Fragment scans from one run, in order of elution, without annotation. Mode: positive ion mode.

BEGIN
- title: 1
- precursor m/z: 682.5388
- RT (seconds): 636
100.113 [5] 363.288 [7]
364.358 [6] 365.364 [7]
381.386 [14] 382.387 [27]
646.631 [100] 664.640 [37]
682.538 [5]
END

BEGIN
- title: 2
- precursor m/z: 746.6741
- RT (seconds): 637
355.291 [6] 384.326 [42]
387.343 [5] 401.353 [40]
665.598 [100] 669.617 [6]
683.610 [16] 701.625 [40]
746.678 [16]
END

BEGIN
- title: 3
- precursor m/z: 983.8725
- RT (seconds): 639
384.325 [23] 401.353 [22]
411.360 [7] 665.554 [13]
665.597 [100] 666.588 [5]
682.627 [7] 683.592 [9]
683.622 [6] 965.846 [24]
END

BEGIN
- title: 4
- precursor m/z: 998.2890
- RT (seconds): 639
223.063 [4] 267.001 [7]
281.050 [22] 297.086 [4]
341.016 [16] 355.070 [54]
369.129 [3] 371.104 [27]
401.340 [3] 401.371 [3]
415.038 [6] 429.085 [26]
445.118 [25] 503.103 [20]
519.144 [6] 663.592 [3]
665.589 [9] 963.215 [12]
981.836 [4] 981.864 [4]
983.858 [6] 998.280 [100]
END

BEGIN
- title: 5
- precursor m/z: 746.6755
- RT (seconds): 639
384.328 [31] 401.351 [31]
665.595 [100] 669.613 [11]
683.607 [27] 701.619 [61]
746.668 [14]
END

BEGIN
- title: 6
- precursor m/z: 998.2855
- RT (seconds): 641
73.048 [4] 207.028 [5]
221.084 [9] 223.062 [8]
267.000 [17] 281.051 [28]
297.090 [7] 341.022 [33]
355.072 [100] 356.076 [6]
371.103 [92] 415.027 [18]
429.089 [82] 445.119 [63]
503.110 [21] 519.166 [5]
663.588 [12] 741.204 [5]
963.228 [9] 963.283 [7]
981.870 [26] 998.286 [73]
END

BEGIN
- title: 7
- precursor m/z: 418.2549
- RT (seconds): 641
46.068 [33] 55.054 [13]
55.057 [6] 101.060 [12]
111.042 [67] 129.052 [54]
183.102 [32] 191.096 [6]
201.111 [74] 255.160 [32]
329.150 [7] 329.167 [29]
401.223 [100]
END

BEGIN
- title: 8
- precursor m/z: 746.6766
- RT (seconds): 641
384.326 [42] 401.352 [30]
665.600 [100] 666.607 [6]
669.608 [4] 669.636 [4]
683.605 [24] 693.627 [6]
701.583 [8] 701.615 [48]
746.666 [5]
END

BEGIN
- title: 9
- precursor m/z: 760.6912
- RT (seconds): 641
384.327 [32] 395.372 [6]
401.353 [33] 665.598 [100]
683.601 [22] 683.636 [5]
701.594 [8] 701.627 [36]
725.588 [4] 752.560 [8]
760.689 [7]
END

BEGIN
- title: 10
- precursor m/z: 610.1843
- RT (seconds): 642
73.048 [8] 80.050 [4]
95.080 [5] 147.063 [6]
207.032 [6] 221.086 [19]
266.994 [21] 267.010 [9]
281.053 [27] 326.969 [11]
341.031 [7] 355.071 [100]
356.079 [6] 400.981 [22]
415.034 [10] 415.043 [5]
489.050 [8] 565.462 [11]
575.481 [6] 575.509 [6]
592.564 [20] 593.498 [15]
END

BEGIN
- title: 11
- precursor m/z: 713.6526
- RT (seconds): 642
105.072 [6] 277.269 [4]
383.337 [10] 384.325 [5]
386.337 [42] 401.347 [5]
403.374 [19] 412.360 [32]
414.367 [9] 414.377 [9]
429.393 [16] 524.479 [8]
610.343 [4] 695.637 [100]
695.683 [9] 713.649 [32]
END

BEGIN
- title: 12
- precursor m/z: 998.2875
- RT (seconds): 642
147.064 [7] 221.084 [10]
223.063 [5] 266.992 [16]
281.050 [27] 341.010 [29]
341.025 [6] 355.071 [100]
371.098 [98] 415.029 [16]
429.083 [77] 445.118 [63]
445.140 [6] 503.109 [18]
519.140 [9] 663.563 [19]
663.599 [5] 963.262 [36]
981.793 [9] 981.872 [57]
981.954 [13] 998.290 [70]
END

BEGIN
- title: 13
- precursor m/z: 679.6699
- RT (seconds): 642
364.364 [15] 381.389 [13]
381.401 [7] 397.419 [29]
423.374 [12] 524.474 [9]
643.620 [26] 661.653 [100]
661.709 [6] 679.674 [32]
END

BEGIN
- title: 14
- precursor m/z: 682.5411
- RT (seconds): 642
361.275 [10] 364.355 [6]
381.383 [18] 382.389 [25]
646.632 [100] 664.641 [29]
682.540 [7]
END

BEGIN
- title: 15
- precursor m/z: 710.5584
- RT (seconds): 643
259.240 [11] 272.260 [9]
276.269 [67] 294.285 [11]
366.362 [4] 368.308 [8]
381.382 [12] 383.397 [13]
530.493 [45] 532.514 [28]
548.502 [21] 629.629 [7]
647.639 [97] 665.658 [75]
674.643 [7] 692.561 [6]
710.564 [100]
END

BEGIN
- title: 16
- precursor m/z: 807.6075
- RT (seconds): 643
106.087 [11] 122.096 [17]
247.246 [12] 259.239 [6]
276.271 [58] 277.253 [12]
338.306 [7] 368.318 [18]
494.368 [4] 518.488 [13]
530.493 [100] 548.499 [61]
548.523 [9] 666.610 [5]
702.621 [29] 710.528 [15]
710.551 [81] 710.577 [66]
766.501 [15] 766.541 [15]
789.577 [26] 790.625 [10]
END

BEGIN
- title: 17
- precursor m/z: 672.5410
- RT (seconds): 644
80.049 [18] 95.084 [6]
133.059 [5] 229.199 [7]
241.214 [47] 269.247 [100]
427.297 [13] 455.367 [14]
549.424 [35] 583.538 [21]
636.598 [60] 637.515 [41]
637.544 [16] 637.573 [16]
654.480 [55] 654.585 [22]
654.634 [33]
END

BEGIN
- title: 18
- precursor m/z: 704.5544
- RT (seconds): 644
384.329 [7] 385.332 [19]
386.334 [25] 387.344 [20]
388.347 [10] 401.352 [9]
402.357 [16] 403.360 [17]
404.371 [13] 405.370 [5]
524.494 [5] 549.496 [5]
666.601 [5] 668.604 [77]
669.615 [100] 686.620 [11]
687.629 [31]
END

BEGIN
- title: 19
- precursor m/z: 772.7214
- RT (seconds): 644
88.112 [7] 354.330 [13]
384.321 [14] 386.341 [45]
387.341 [11] 395.374 [16]
412.361 [30] 429.388 [9]
475.341 [14] 477.358 [10]
597.470 [10] 626.553 [14]
665.593 [8] 695.643 [100]
704.602 [8] 704.621 [33]
704.646 [51] 713.657 [22]
754.586 [25] 755.535 [11]
755.626 [13] 772.721 [20]
END

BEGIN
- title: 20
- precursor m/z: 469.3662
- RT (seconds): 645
41.042 [1] 203.070 [16]
204.079 [7] 205.087 [1]
231.104 [5] 469.367 [100]
END

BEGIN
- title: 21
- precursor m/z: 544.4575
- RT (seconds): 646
81.074 [5] 85.104 [12]
109.101 [5] 127.108 [9]
225.219 [62] 236.240 [16]
243.160 [100] 383.312 [60]
383.345 [15] 467.392 [8]
467.411 [22]
END

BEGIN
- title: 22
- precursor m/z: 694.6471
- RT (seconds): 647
109.066 [6] 383.399 [10]
413.377 [100] 547.459 [5]
676.586 [10] 676.680 [37]
677.571 [9] 694.647 [11]
END

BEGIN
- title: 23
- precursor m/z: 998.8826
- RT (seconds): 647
97.065 [4] 255.207 [4]
297.261 [4] 384.327 [14]
395.363 [7] 395.379 [6]
401.352 [23] 413.379 [100]
413.403 [5] 414.393 [9]
663.572 [5] 663.588 [5]
665.587 [37] 665.608 [8]
665.620 [8] 681.592 [20]
963.819 [6] 963.876 [6]
981.811 [6] 981.861 [54]
END

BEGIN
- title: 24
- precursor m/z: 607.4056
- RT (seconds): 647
116.967 [8] 195.036 [100]
311.265 [9] 312.264 [35]
313.273 [13] 335.256 [15]
572.466 [13] 574.489 [13]
END

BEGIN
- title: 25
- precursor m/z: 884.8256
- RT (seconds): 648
60.082 [5] 413.365 [11]
435.320 [8] 435.359 [100]
472.445 [30]
END

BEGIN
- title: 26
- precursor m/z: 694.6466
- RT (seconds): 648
109.065 [9] 383.400 [19]
384.408 [12] 410.405 [4]
413.382 [100] 423.311 [11]
547.463 [7] 641.616 [7]
676.574 [10] 676.677 [22]
676.700 [14] 694.650 [5]
END

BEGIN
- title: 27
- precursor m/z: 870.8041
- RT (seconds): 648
46.068 [5] 413.374 [100]
458.434 [55]
END

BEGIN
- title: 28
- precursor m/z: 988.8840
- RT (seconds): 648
402.356 [8] 403.344 [3]
403.359 [4] 404.365 [8]
413.376 [6] 576.458 [5]
666.605 [7] 667.585 [5]
667.614 [2] 668.588 [5]
668.605 [26] 669.610 [23]
670.617 [2] 773.602 [8]
970.851 [15] 988.884 [100]
END

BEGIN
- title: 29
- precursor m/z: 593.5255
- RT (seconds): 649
133.073 [6] 139.050 [8]
183.135 [7] 262.253 [14]
290.272 [27] 331.273 [10]
333.281 [19] 334.239 [13]
349.284 [20] 352.252 [7]
539.473 [12] 539.503 [12]
557.478 [4] 557.511 [100]
575.515 [99] 575.558 [8]
576.455 [13]
END

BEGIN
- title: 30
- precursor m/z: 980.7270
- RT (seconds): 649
100.110 [4] 568.555 [9]
645.633 [38] 663.630 [21]
945.869 [10] 945.903 [18]
963.887 [100] 963.933 [20]
980.732 [24]
END

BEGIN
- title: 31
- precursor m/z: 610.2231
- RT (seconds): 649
73.048 [11] 147.066 [10]
221.084 [29] 266.999 [34]
281.052 [31] 326.966 [6]
355.070 [100] 356.071 [9]
400.985 [16] 415.039 [9]
489.054 [4]
END

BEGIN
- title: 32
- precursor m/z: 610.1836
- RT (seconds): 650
73.048 [12] 147.065 [12]
221.083 [39] 266.998 [39]
281.050 [39] 326.966 [9]
355.067 [100] 356.070 [7]
371.101 [4] 400.983 [21]
415.033 [11] 489.051 [5]
610.179 [37]
END

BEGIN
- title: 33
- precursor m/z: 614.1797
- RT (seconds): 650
73.048 [11] 147.066 [8]
149.063 [6] 221.084 [16]
222.087 [6] 223.082 [14]
266.999 [27] 269.000 [18]
281.050 [18] 283.046 [14]
284.053 [7] 285.046 [5]
355.067 [21] 356.072 [14]
357.069 [72] 358.064 [17]
359.067 [47] 400.983 [6]
402.983 [5] 404.981 [12]
419.033 [12] 614.177 [100]
END

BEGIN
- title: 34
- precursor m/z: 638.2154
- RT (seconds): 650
46.068 [20] 73.050 [12]
74.046 [2] 109.098 [3]
147.066 [21] 147.117 [3]
268.993 [32] 269.991 [14]
352.243 [32] 382.387 [17]
585.479 [7] 602.536 [7]
620.583 [56] 620.621 [42]
638.207 [100]
END

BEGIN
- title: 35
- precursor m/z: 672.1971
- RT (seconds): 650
80.052 [100] 122.097 [6]
163.072 [14] 262.242 [4]
269.248 [4] 654.590 [21]
END

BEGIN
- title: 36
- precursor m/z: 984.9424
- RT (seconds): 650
384.324 [15] 385.326 [11]
401.352 [16] 402.355 [15]
665.593 [24] 666.597 [100]
683.592 [4] 684.608 [17]
948.849 [17] 966.865 [36]
END

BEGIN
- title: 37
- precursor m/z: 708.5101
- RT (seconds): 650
439.206 [8] 495.267 [50]
551.327 [46] 607.390 [57]
663.453 [100] 664.458 [5]
685.431 [21] 708.511 [59]
END

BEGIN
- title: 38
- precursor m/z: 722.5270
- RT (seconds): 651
60.083 [5] 439.200 [16]
495.266 [57] 551.327 [61]
607.388 [77] 663.450 [100]
722.524 [100]
END

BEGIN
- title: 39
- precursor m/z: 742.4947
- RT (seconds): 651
80.051 [100] 439.202 [6]
495.266 [31] 551.330 [28]
607.391 [36] 663.453 [69]
742.496 [65]
END

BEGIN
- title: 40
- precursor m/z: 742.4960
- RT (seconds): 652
80.050 [100] 439.203 [9]
495.266 [35] 551.326 [39]
607.390 [54] 663.451 [86]
664.455 [16] 742.492 [67]
END

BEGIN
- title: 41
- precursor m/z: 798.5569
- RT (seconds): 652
80.051 [18] 91.056 [8]
136.112 [100] 383.148 [15]
439.205 [24] 495.261 [79]
538.513 [6] 551.328 [54]
552.343 [6] 607.390 [30]
663.451 [50] 664.472 [4]
END

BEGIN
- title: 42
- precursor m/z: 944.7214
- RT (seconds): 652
495.267 [14] 551.328 [27]
607.391 [38] 663.455 [100]
664.451 [6] 944.719 [8]
END

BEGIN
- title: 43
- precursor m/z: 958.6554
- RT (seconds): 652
251.184 [37] 279.181 [28]
296.206 [100] 296.258 [6]
551.313 [5] 551.343 [8]
607.387 [16] 663.455 [47]
663.494 [6]
END

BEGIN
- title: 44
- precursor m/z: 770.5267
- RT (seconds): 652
108.081 [100] 685.439 [61]
770.535 [23]
END

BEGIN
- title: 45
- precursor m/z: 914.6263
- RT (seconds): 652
122.096 [7] 207.156 [5]
235.155 [18] 252.180 [21]
495.266 [5] 551.333 [13]
607.386 [16] 607.407 [7]
663.456 [100] 680.458 [5]
680.492 [4]
END

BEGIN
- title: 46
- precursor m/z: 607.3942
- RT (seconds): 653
327.076 [13] 383.143 [22]
439.205 [47] 495.266 [100]
551.327 [70] 607.385 [56]
END

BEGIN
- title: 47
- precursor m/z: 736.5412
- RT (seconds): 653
74.098 [84] 495.271 [15]
551.328 [13] 581.529 [4]
607.393 [18] 663.447 [29]
664.465 [3] 736.531 [100]
END

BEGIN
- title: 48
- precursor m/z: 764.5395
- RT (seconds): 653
102.129 [100] 495.265 [7]
551.324 [11] 607.383 [7]
663.448 [22]
END

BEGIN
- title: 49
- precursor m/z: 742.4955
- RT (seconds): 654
80.050 [100] 439.203 [7]
495.266 [29] 551.326 [33]
607.390 [40] 663.451 [72]
742.493 [63]
END

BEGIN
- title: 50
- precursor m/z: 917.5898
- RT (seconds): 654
80.051 [15] 383.167 [10]
439.206 [27] 495.262 [100]
551.324 [34] 607.390 [19]
663.444 [13] 664.452 [10]
666.469 [5]
END

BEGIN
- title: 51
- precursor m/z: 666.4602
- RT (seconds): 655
381.385 [8] 382.382 [11]
383.392 [13] 384.143 [8]
384.322 [7] 384.403 [9]
385.135 [5] 440.195 [12]
441.203 [23] 442.206 [15]
496.268 [21] 497.270 [46]
498.261 [43] 552.319 [5]
553.323 [25] 553.361 [4]
554.338 [48] 609.398 [16]
610.394 [55] 648.635 [45]
648.662 [14] 666.458 [100]
END

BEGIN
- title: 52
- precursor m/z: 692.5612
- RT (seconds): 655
184.073 [44] 381.379 [10]
383.140 [6] 423.365 [7]
439.209 [13] 440.218 [5]
441.197 [5] 441.222 [10]
495.267 [65] 495.301 [11]
498.265 [6] 551.287 [5]
551.324 [25] 551.346 [24]
551.492 [7] 607.390 [47]
608.394 [7] 663.453 [100]
674.610 [10] 674.662 [7]
675.670 [13] 692.570 [42]
END

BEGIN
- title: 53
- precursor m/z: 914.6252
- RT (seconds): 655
207.158 [5] 235.154 [18]
252.180 [24] 495.258 [6]
551.334 [14] 607.374 [11]
607.397 [17] 663.451 [100]
680.488 [8]
END

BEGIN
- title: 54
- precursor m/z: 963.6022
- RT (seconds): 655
301.161 [8] 381.384 [11]
645.626 [100] 663.640 [23]
685.444 [7] 927.872 [12]
945.891 [28]
END

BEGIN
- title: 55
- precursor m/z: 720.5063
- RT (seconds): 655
299.262 [9] 384.328 [11]
385.331 [19] 386.337 [11]
401.351 [5] 402.355 [14]
403.362 [11] 523.477 [5]
667.604 [100] 685.623 [21]
703.626 [43] 720.509 [7]
END

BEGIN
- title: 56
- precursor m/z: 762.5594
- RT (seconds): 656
83.087 [3] 100.112 [32]
385.323 [5] 385.338 [4]
386.331 [3] 450.279 [3]
495.267 [8] 551.332 [13]
582.541 [6] 607.385 [14]
607.416 [5] 663.459 [21]
667.599 [4] 667.629 [7]
685.617 [17] 703.614 [9]
735.619 [18] 735.637 [4]
735.659 [7] 745.337 [3]
745.374 [4] 762.556 [100]
END

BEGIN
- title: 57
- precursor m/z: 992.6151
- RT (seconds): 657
330.167 [9] 495.268 [7]
551.325 [11] 607.390 [21]
663.452 [100] 680.485 [11]
END

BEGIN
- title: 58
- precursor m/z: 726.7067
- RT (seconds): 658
100.113 [4] 364.358 [7]
381.386 [33] 546.497 [4]
645.623 [100] 645.662 [17]
647.653 [5] 663.634 [32]
663.662 [12] 667.675 [7]
681.632 [42] 681.656 [50]
685.433 [52] 686.443 [18]
708.541 [7] 708.605 [13]
709.618 [5]
END

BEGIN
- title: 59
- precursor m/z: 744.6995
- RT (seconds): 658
80.050 [15] 381.393 [5]
384.324 [15] 386.342 [20]
401.351 [9] 403.375 [12]
608.379 [7] 609.389 [5]
665.495 [6] 667.610 [100]
685.602 [10] 685.634 [22]
726.589 [14]
END

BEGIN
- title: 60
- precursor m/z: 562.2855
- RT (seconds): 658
111.044 [5] 155.070 [6]
173.080 [23] 262.260 [9]
345.151 [10] 345.170 [5]
544.505 [30] 545.254 [100]
562.284 [19]
END

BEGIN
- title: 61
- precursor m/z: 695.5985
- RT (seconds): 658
255.224 [4] 355.307 [5]
358.316 [7] 381.380 [9]
382.388 [12] 383.394 [6]
405.350 [8] 412.436 [5]
414.379 [10] 423.362 [100]
424.357 [5] 424.382 [4]
431.393 [5] 496.266 [9]
552.334 [11] 659.644 [12]
677.544 [6] 677.569 [5]
677.594 [9] 677.657 [24]
677.686 [43]
END

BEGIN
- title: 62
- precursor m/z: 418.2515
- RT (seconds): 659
46.069 [24] 55.058 [8]
80.051 [9] 89.064 [10]
101.064 [28] 111.044 [66]
129.053 [57] 135.079 [10]
183.103 [24] 201.113 [100]
255.161 [41] 311.146 [55]
400.313 [5] 401.218 [77]
END

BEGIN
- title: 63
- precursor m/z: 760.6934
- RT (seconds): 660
384.323 [33] 401.349 [27]
665.596 [100] 683.602 [26]
701.615 [51] 760.682 [16]
END

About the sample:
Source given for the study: unidentified soil organisms
Instrument: TripleTOF 5600
Material: soil
Method: positive mode, TripleTOF 5600
Dataset: Nitrogen deposition soil samples
